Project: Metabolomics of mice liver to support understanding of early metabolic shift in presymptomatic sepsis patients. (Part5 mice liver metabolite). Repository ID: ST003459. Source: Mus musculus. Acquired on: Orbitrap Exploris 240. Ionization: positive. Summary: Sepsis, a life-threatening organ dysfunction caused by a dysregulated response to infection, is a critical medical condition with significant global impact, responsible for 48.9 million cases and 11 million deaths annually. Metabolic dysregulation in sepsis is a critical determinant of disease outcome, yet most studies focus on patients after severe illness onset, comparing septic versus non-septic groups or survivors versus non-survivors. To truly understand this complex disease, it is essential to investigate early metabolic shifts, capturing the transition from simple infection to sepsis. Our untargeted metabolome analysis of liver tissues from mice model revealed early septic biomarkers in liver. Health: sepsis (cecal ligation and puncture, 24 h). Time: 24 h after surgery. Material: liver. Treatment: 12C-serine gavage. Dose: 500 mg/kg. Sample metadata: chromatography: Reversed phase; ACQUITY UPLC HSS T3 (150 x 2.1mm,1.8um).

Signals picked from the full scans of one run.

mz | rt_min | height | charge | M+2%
539.645 | 6.95 | 1.1e6 | 3 | -
681.355 | 6.96 | 2.1e6 | 3 | -
279.170 | 6.98 | 3.1e6 | 1 | -
826.852 | 7.00 | 3.4e6 | - | -
763.326 | 7.00 | 3.4e6 | - | -
826.935 | 7.00 | 3.1e6 | - | -
618.349 | 7.00 | 2.9e6 | 2 | -
763.402 | 7.00 | 2.9e6 | - | -
763.249 | 7.00 | 2.9e6 | - | -
763.479 | 7.00 | 2.6e6 | - | -
763.556 | 7.00 | 2.4e6 | - | -
826.686 | 7.00 | 2.2e6 | 3 | -
618.098 | 7.00 | 2.0e6 | 2 | -
763.633 | 7.00 | 1.6e6 | - | -
708.874 | 7.00 | 1.6e6 | - | -
901.928 | 7.00 | 1.5e6 | - | -
827.184 | 7.00 | 1.4e6 | - | -
902.110 | 7.00 | 1.4e6 | - | -
320.207 | 7.00 | 1.4e6 | - | -
901.837 | 7.00 | 1.3e6 | - | -
708.946 | 7.00 | 1.3e6 | - | -
709.017 | 7.00 | 1.3e6 | - | -
708.803 | 7.00 | 1.3e6 | - | -
763.710 | 7.00 | 1.2e6 | - | -
826.603 | 7.00 | 1.1e6 | - | -
826.769 | 7.01 | 2.9e6 | 3 | -
763.172 | 7.01 | 2.3e6 | - | -
902.019 | 7.01 | 1.7e6 | - | -
823.795 | 7.01 | 1.3e6 | 3 | -
763.095 | 7.01 | 1.2e6 | - | -
585.372 | 7.02 | 3.4e6 | 1 | -
636.090 | 7.04 | 4.2e6 | - | -
635.840 | 7.04 | 2.9e6 | 2 | -
636.592 | 7.04 | 1.6e6 | - | -
277.158 | 7.04 | 1.5e6 | - | -
847.450 | 7.04 | 1.4e6 | 3 | -
822.485 | 7.09 | 3.4e6 | 2 | -
822.736 | 7.09 | 3.1e6 | - | -
658.391 | 7.09 | 2.1e6 | - | -
658.190 | 7.09 | 2.0e6 | - | -
822.235 | 7.09 | 1.9e6 | 1 | -
657.989 | 7.09 | 1.3e6 | 1 | -
658.591 | 7.09 | 1.2e6 | - | -
845.966 | 7.09 | 1.1e6 | - | -
506.830 | 7.09 | 1.1e6 | - | -
540.304 | 7.10 | 7.1e6 | 2 | -
544.317 | 7.12 | 4.0e6 | 1 | -
241.204 | 7.12 | 2.2e6 | 2 | -
259.202 | 7.13 | 3.9e6 | 1 | -
717.593 | 7.13 | 1.3e6 | 3 | -
717.760 | 7.13 | 1.0e6 | 2 | -
352.160 | 7.14 | 2.5e7 | 1 | 3
275.113 | 7.14 | 1.2e7 | 1 | -
357.116 | 7.14 | 4.5e6 | 1 | -
159.065 | 7.14 | 2.3e6 | - | -
750.517 | 7.16 | 1.6e6 | - | -
750.406 | 7.16 | 1.6e6 | 3 | -
764.744 | 7.16 | 1.4e6 | - | -
675.466 | 7.16 | 1.3e6 | - | -
675.566 | 7.16 | 1.1e6 | - | -
750.295 | 7.16 | 1.1e6 | 3 | -
209.201 | 7.18 | 6.7e6 | 1 | -
358.270 | 7.18 | 2.1e6 | - | -
777.420 | 7.18 | 1.2e6 | - | -
688.471 | 7.18 | 1.1e6 | - | -
799.627 | 7.19 | 2.2e6 | - | -
799.962 | 7.19 | 1.4e6 | - | -
799.461 | 7.19 | 1.4e6 | 3 | -
710.987 | 7.20 | 2.6e6 | - | -
711.188 | 7.20 | 2.3e6 | - | -
789.986 | 7.20 | 2.3e6 | - | -
711.088 | 7.20 | 2.1e6 | - | -
789.874 | 7.20 | 2.1e6 | - | -
710.887 | 7.20 | 1.9e6 | 2 | -
790.209 | 7.20 | 1.1e6 | - | -
588.830 | 7.21 | 2.5e6 | 2 | -
251.185 | 7.21 | 2.2e6 | 1 | -
789.763 | 7.21 | 2.1e6 | 3 | -
218.211 | 7.22 | 4.3e6 | 1 | -
293.186 | 7.23 | 3.4e6 | 1 | -
827.979 | 7.24 | 3.8e6 | - | -
183.078 | 7.24 | 2.9e6 | - | -
828.313 | 7.24 | 2.6e6 | - | -
827.811 | 7.24 | 2.4e6 | 3 | -
709.840 | 7.24 | 2.0e6 | - | -
709.983 | 7.24 | 1.9e6 | - | -
710.126 | 7.24 | 1.8e6 | - | -
709.697 | 7.24 | 1.6e6 | - | -
199.094 | 7.24 | 1.2e6 | - | -
155.047 | 7.24 | 1.2e6 | - | -
103.039 | 7.24 | 1.1e6 | - | -
177.112 | 7.24 | 1.1e6 | - | -
710.269 | 7.24 | 1.0e6 | - | -
827.644 | 7.24 | 1.0e6 | - | -
830.315 | 7.25 | 1.4e6 | 3 | -
161.096 | 7.27 | 3.1e6 | - | -
231.207 | 7.29 | 1.9e6 | - | -
211.094 | 7.29 | 1.5e6 | - | -
367.238 | 7.30 | 2.0e6 | - | -
163.133 | 7.32 | 1.3e7 | 1 | -
107.070 | 7.32 | 5.9e6 | - | -
89.060 | 7.32 | 4.0e6 | - | -
227.125 | 7.32 | 1.8e6 | - | -
172.133 | 7.32 | 1.6e6 | - | -
101.096 | 7.32 | 1.3e6 | - | -
734.780 | 7.36 | 1.6e6 | - | -
171.149 | 7.37 | 2.5e7 | 1 | -
783.432 | 7.37 | 2.6e6 | - | -
202.078 | 7.37 | 2.0e6 | - | -
839.462 | 7.37 | 2.0e6 | - | -
839.534 | 7.37 | 1.9e6 | - | -
783.567 | 7.37 | 1.8e6 | - | -
783.498 | 7.37 | 1.8e6 | - | -
783.366 | 7.37 | 1.8e6 | 3 | -
839.605 | 7.37 | 1.8e6 | - | -
839.390 | 7.37 | 1.7e6 | - | -
839.320 | 7.37 | 1.3e6 | - | -
734.719 | 7.37 | 1.3e6 | - | -
904.034 | 7.37 | 1.2e6 | - | -
783.764 | 7.37 | 1.2e6 | - | -
89.071 | 7.37 | 1.2e6 | - | -
903.804 | 7.37 | 1.1e6 | - | -
839.175 | 7.37 | 1.0e6 | 2 | -
322.210 | 7.38 | 4.1e6 | - | -
300.228 | 7.38 | 3.2e6 | - | -
255.207 | 7.38 | 2.5e6 | - | -
734.593 | 7.38 | 1.4e6 | - | -
734.530 | 7.38 | 1.3e6 | - | -
200.165 | 7.40 | 5.4e6 | - | -
254.173 | 7.40 | 2.4e6 | - | -
222.146 | 7.40 | 1.0e6 | - | -
183.138 | 7.40 | 1.0e6 | - | -
774.799 | 7.41 | 3.0e6 | - | -
774.674 | 7.41 | 2.9e6 | - | -
774.925 | 7.41 | 2.5e6 | - | -
774.547 | 7.41 | 2.3e6 | 2 | -
885.196 | 7.41 | 2.2e6 | - | -
885.054 | 7.41 | 1.9e6 | - | -
885.341 | 7.41 | 1.9e6 | - | -
774.423 | 7.41 | 1.4e6 | - | -
885.482 | 7.41 | 1.4e6 | - | -
688.709 | 7.41 | 1.1e6 | - | -
804.938 | 7.42 | 1.2e6 | - | -
771.603 | 7.46 | 1.1e6 | - | -
309.227 | 7.47 | 1.2e6 | - | -
771.037 | 7.50 | 1.0e7 | - | -
770.836 | 7.50 | 8.7e6 | 1 | -
771.237 | 7.50 | 8.2e6 | - | -
642.531 | 7.50 | 6.1e6 | 3 | -
642.698 | 7.50 | 6.1e6 | - | -
771.437 | 7.50 | 4.3e6 | - | -
770.636 | 7.50 | 3.6e6 | - | -
771.639 | 7.50 | 3.1e6 | - | -
643.032 | 7.50 | 2.8e6 | - | -
642.364 | 7.50 | 2.8e6 | - | -
771.704 | 7.50 | 1.4e6 | - | -
187.126 | 7.54 | 1.0e7 | 1 | -
212.165 | 7.55 | 1.2e6 | - | -
214.090 | 7.57 | 4.2e6 | - | -
214.180 | 7.58 | 1.9e6 | - | -
364.197 | 7.60 | 7.1e6 | 1 | -
369.152 | 7.60 | 3.5e6 | - | -
287.149 | 7.60 | 1.9e6 | - | -
347.170 | 7.60 | 1.1e6 | - | -
203.128 | 7.62 | 1.2e6 | - | -
246.243 | 7.65 | 5.8e6 | 1 | -
683.545 | 7.65 | 4.1e6 | - | -
683.379 | 7.65 | 3.3e6 | 3 | -
820.454 | 7.65 | 1.8e6 | - | -
381.254 | 7.65 | 1.1e6 | - | -
820.052 | 7.66 | 3.6e6 | - | -
819.852 | 7.66 | 3.1e6 | - | -
820.254 | 7.66 | 2.9e6 | - | -
87.044 | 7.66 | 2.3e6 | - | -
683.879 | 7.66 | 2.2e6 | - | -
683.211 | 7.66 | 1.2e6 | - | -
819.651 | 7.66 | 1.2e6 | - | -
820.654 | 7.66 | 1.2e6 | - | -
205.143 | 7.66 | 1.1e6 | - | -
223.133 | 7.66 | 1.1e6 | - | -
332.161 | 7.67 | 2.5e6 | 1 | -
257.222 | 7.67 | 1.3e6 | - | -
266.173 | 7.72 | 2.8e6 | - | -
259.238 | 7.72 | 1.6e6 | - | -
217.122 | 7.72 | 1.0e6 | - | -
226.180 | 7.73 | 1.3e7 | 1 | -
244.191 | 7.73 | 5.0e6 | - | -
251.128 | 7.73 | 1.9e6 | - | -
233.117 | 7.74 | 2.0e6 | - | -
495.224 | 7.74 | 1.3e6 | - | -
378.212 | 7.74 | 1.3e6 | - | -
299.062 | 7.74 | 1.2e6 | - | -
228.196 | 7.76 | 7.2e7 | 1 | 1
250.178 | 7.76 | 2.4e7 | 1 | -
282.204 | 7.76 | 2.0e7 | 1 | -
163.112 | 7.76 | 1.4e7 | 1 | -
193.159 | 7.76 | 6.1e6 | 1 | -
211.169 | 7.76 | 5.7e6 | 1 | -
175.148 | 7.76 | 3.2e6 | 1 | -
229.180 | 7.76 | 2.5e6 | - | -
266.152 | 7.76 | 2.4e6 | - | -
135.080 | 7.76 | 2.3e6 | - | -
132.958 | 7.76 | 2.1e6 | - | -
107.049 | 7.76 | 1.4e6 | - | -
298.178 | 7.76 | 1.3e6 | - | -
243.195 | 7.76 | 1.3e6 | - | -
177.055 | 7.76 | 1.1e6 | - | -
242.211 | 7.76 | 1.0e6 | - | -
109.101 | 7.77 | 1.1e6 | - | -
87.080 | 7.78 | 2.1e7 | - | -
87.080 | 7.83 | 2.4e7 | - | -
223.064 | 7.83 | 2.1e7 | - | -
263.056 | 7.83 | 3.8e6 | - | -
224.062 | 7.83 | 2.7e6 | - | -
225.061 | 7.83 | 2.2e6 | - | -
448.218 | 7.83 | 1.7e6 | - | -
265.104 | 7.85 | 1.1e6 | - | -
158.154 | 7.86 | 5.0e6 | 1 | -
327.008 | 7.88 | 1.7e7 | 1 | 93
251.000 | 7.88 | 5.8e6 | - | -
331.002 | 7.88 | 5.3e6 | 1 | 11
252.997 | 7.88 | 3.6e6 | - | -
174.992 | 7.88 | 1.4e6 | - | -
393.286 | 7.90 | 6.5e6 | 1 | -
72.081 | 7.90 | 5.6e6 | - | -
376.260 | 7.91 | 2.0e6 | - | -
189.073 | 7.95 | 1.3e6 | - | -
73.065 | 7.96 | 8.1e6 | - | -
225.149 | 7.97 | 1.6e6 | - | -
239.162 | 7.98 | 5.6e6 | 1 | -
83.086 | 7.98 | 5.1e6 | - | -
199.169 | 7.98 | 4.4e6 | 1 | -
81.070 | 7.98 | 1.3e6 | - | -
139.148 | 7.98 | 1.3e6 | - | -
338.342 | 8.01 | 1.1e7 | 1 | 3
225.196 | 8.01 | 1.4e6 | - | -
209.154 | 8.01 | 1.3e6 | - | -
274.274 | 8.02 | 3.3e7 | 1 | 1
87.080 | 8.02 | 2.9e7 | - | -
360.324 | 8.03 | 3.2e6 | 1 | -
415.212 | 8.08 | 1.6e7 | 1 | 5
432.238 | 8.08 | 9.4e6 | 1 | 4
249.206 | 8.08 | 1.6e6 | 1 | -
302.269 | 8.08 | 1.3e6 | - | -
101.096 | 8.11 | 5.8e6 | - | -
287.269 | 8.12 | 9.6e6 | 1 | -
231.159 | 8.13 | 3.0e6 | 1 | -
171.102 | 8.13 | 1.8e6 | - | -
288.290 | 8.14 | 3.5e6 | 1 | -
227.164 | 8.14 | 1.9e6 | 1 | -
209.154 | 8.14 | 1.4e6 | 1 | -
191.143 | 8.15 | 3.0e6 | 1 | -
256.227 | 8.15 | 2.7e6 | 1 | -
221.117 | 8.15 | 1.3e6 | - | -
278.209 | 8.15 | 1.1e6 | - | -
290.269 | 8.15 | 1.1e6 | - | -
172.170 | 8.17 | 2.0e6 | - | -
279.102 | 8.21 | 1.4e7 | 1 | 2
251.070 | 8.21 | 3.2e6 | 1 | -
347.125 | 8.21 | 1.2e6 | 1 | -
149.023 | 8.24 | 1.5e6 | - | -
87.080 | 8.26 | 2.8e7 | - | -
325.144 | 8.26 | 5.4e6 | 1 | -
535.335 | 8.26 | 1.8e6 | 2 | -
557.348 | 8.26 | 1.8e6 | - | -
513.322 | 8.26 | 1.7e6 | - | -
223.064 | 8.28 | 5.2e6 | - | -
297.082 | 8.28 | 2.3e6 | - | -
491.309 | 8.28 | 1.5e6 | 2 | -
288.290 | 8.29 | 1.4e6 | 1 | -
601.375 | 8.33 | 2.8e6 | 2 | -
623.388 | 8.33 | 2.2e6 | 2 | -
645.401 | 8.33 | 1.5e6 | 2 | -
557.348 | 8.34 | 3.4e6 | 2 | -
579.361 | 8.34 | 3.0e6 | 2 | -
535.335 | 8.35 | 3.7e6 | 2 | -
513.322 | 8.35 | 3.7e6 | 2 | -
491.309 | 8.35 | 3.4e6 | 2 | -
327.078 | 8.35 | 2.6e6 | 1 | -
469.296 | 8.36 | 3.1e6 | 2 | -
447.283 | 8.36 | 2.4e6 | 2 | -
425.270 | 8.36 | 1.4e6 | 2 | -
832.505 | 8.36 | 1.3e6 | 1 | -
294.206 | 8.36 | 1.1e6 | - | -
700.427 | 8.37 | 2.2e6 | 1 | -
744.453 | 8.37 | 2.1e6 | 1 | 10
788.479 | 8.37 | 1.8e6 | 1 | 13
231.159 | 8.37 | 1.6e6 | - | -
656.401 | 8.39 | 2.0e6 | 1 | 10
612.374 | 8.39 | 1.7e6 | 1 | -
568.348 | 8.39 | 1.3e6 | 1 | -
309.206 | 8.40 | 1.8e6 | - | -
345.275 | 8.41 | 3.1e6 | 1 | -
87.080 | 8.43 | 2.5e7 | - | -
239.164 | 8.44 | 1.7e6 | 1 | -
324.275 | 8.47 | 2.8e6 | 1 | -
291.196 | 8.47 | 1.1e6 | 1 | -
343.296 | 8.50 | 3.0e6 | 1 | -
299.162 | 8.52 | 3.3e6 | 1 | -
161.096 | 8.52 | 3.1e6 | 1 | -
277.180 | 8.52 | 2.7e6 | 1 | -
203.107 | 8.52 | 1.6e6 | 1 | -
221.117 | 8.52 | 1.3e6 | 1 | -
354.285 | 8.53 | 2.0e6 | 1 | -
235.169 | 8.62 | 1.1e6 | 1 | -
302.305 | 8.63 | 4.0e6 | 1 | -
87.080 | 8.66 | 2.4e7 | - | -
245.175 | 8.66 | 6.5e6 | 1 | -
115.039 | 8.66 | 4.7e6 | 1 | -
171.102 | 8.66 | 3.0e6 | 1 | -
249.185 | 8.76 | 3.2e6 | 1 | -
430.346 | 8.80 | 2.2e8 | 1 | 4
842.659 | 8.80 | 7.8e7 | 1 | 17
825.632 | 8.80 | 2.0e7 | 1 | 17
847.614 | 8.80 | 1.3e7 | 1 | 15
395.309 | 8.80 | 4.7e6 | 1 | -
358.282 | 8.80 | 4.5e6 | - | -
93.630 | 8.80 | 3.4e6 | - | -
429.340 | 8.80 | 1.9e6 | - | -
93.741 | 8.80 | 1.8e6 | - | -
841.653 | 8.80 | 1.6e6 | - | -
376.293 | 8.80 | 1.0e6 | - | -
444.362 | 8.80 | 1.0e6 | 1 | -
87.080 | 8.81 | 2.8e7 | - | -
377.299 | 8.81 | 2.4e7 | 1 | 3
435.302 | 8.81 | 1.0e7 | 1 | 5
359.288 | 8.81 | 7.1e6 | 1 | 2
315.301 | 8.81 | 1.7e6 | 1 | -
202.078 | 8.81 | 1.7e6 | 1 | -
540.269 | 8.81 | 1.4e6 | 1 | -
467.239 | 8.81 | 1.3e6 | 1 | -
783.552 | 8.82 | 1.4e6 | - | -
331.248 | 8.83 | 1.2e7 | 1 | 2
310.310 | 8.83 | 1.4e6 | 1 | -
257.211 | 8.83 | 1.3e6 | 1 | -
371.240 | 8.85 | 1.6e7 | 1 | 3
313.144 | 8.85 | 7.3e6 | 1 | 3
91.054 | 8.85 | 3.8e6 | 1 | -
205.086 | 8.86 | 5.3e6 | 1 | -
335.125 | 8.86 | 1.4e6 | 1 | -
149.023 | 8.87 | 7.8e6 | 1 | -
163.039 | 8.87 | 1.7e6 | - | -
279.159 | 8.88 | 6.3e6 | 1 | -
244.227 | 8.88 | 5.6e6 | 1 | -
266.209 | 8.88 | 1.1e6 | 1 | -
361.222 | 8.91 | 1.9e6 | 1 | -
259.190 | 8.92 | 5.2e6 | 1 | -
200.201 | 8.93 | 1.1e7 | 1 | -
389.112 | 8.93 | 2.6e6 | 1 | 17
297.082 | 8.93 | 2.2e6 | - | -
222.183 | 8.93 | 1.5e6 | - | -
149.023 | 8.97 | 1.7e7 | 1 | -
279.159 | 8.97 | 1.3e7 | 1 | 2
205.086 | 8.97 | 1.3e7 | 1 | -
163.039 | 8.97 | 4.2e6 | 1 | -
301.141 | 8.97 | 3.5e6 | 1 | -
185.117 | 9.00 | 2.1e6 | 1 | -
271.227 | 9.03 | 1.4e6 | 1 | -
297.204 | 9.04 | 2.8e6 | 1 | -
257.211 | 9.05 | 4.0e6 | 1 | -
191.085 | 9.05 | 2.2e6 | 1 | -
163.977 | 9.05 | 1.4e6 | - | -
366.285 | 9.06 | 1.1e7 | 1 | 2
233.190 | 9.06 | 1.1e6 | - | -
331.248 | 9.08 | 4.6e7 | 1 | 3
349.258 | 9.08 | 1.6e7 | 1 | 3
380.301 | 9.08 | 2.0e6 | 1 | -
485.811 | 9.08 | 1.9e6 | - | -
371.240 | 9.09 | 6.5e7 | 1 | 3
387.214 | 9.09 | 4.0e6 | 1 | 5
87.080 | 9.10 | 2.8e7 | - | -
200.201 | 9.12 | 1.2e6 | - | -
416.367 | 9.13 | 1.5e6 | 1 | -
440.268 | 9.16 | 2.5e6 | 1 | -
746.563 | 9.16 | 1.0e6 | - | -
336.311 | 9.17 | 2.1e6 | 1 | -
443.205 | 9.17 | 2.0e6 | 1 | -
421.223 | 9.17 | 1.4e6 | 1 | -
416.268 | 9.17 | 1.0e6 | - | -
291.253 | 9.20 | 1.1e6 | 1 | -
746.509 | 9.20 | 1.0e6 | - | -
273.185 | 9.22 | 1.5e6 | 1 | -
787.982 | 9.22 | 1.0e6 | - | -
297.204 | 9.25 | 4.4e7 | 1 | 2
399.235 | 9.25 | 3.9e6 | 1 | -
313.178 | 9.25 | 2.4e6 | 1 | -
571.418 | 9.25 | 2.3e6 | 1 | -
787.926 | 9.25 | 1.6e6 | - | -
394.280 | 9.25 | 1.2e6 | 1 | -
257.211 | 9.26 | 2.6e7 | 1 | 2
275.222 | 9.26 | 1.9e7 | 1 | -
460.294 | 9.26 | 3.5e6 | 1 | -
380.337 | 9.26 | 3.4e6 | 1 | -
183.174 | 9.26 | 2.4e6 | 1 | -
359.243 | 9.26 | 2.0e6 | 1 | -
292.248 | 9.26 | 1.3e6 | - | -
487.231 | 9.26 | 1.2e6 | 1 | -
465.249 | 9.26 | 1.1e6 | - | -
485.811 | 9.27 | 1.3e7 | - | -
163.977 | 9.27 | 2.3e6 | - | -
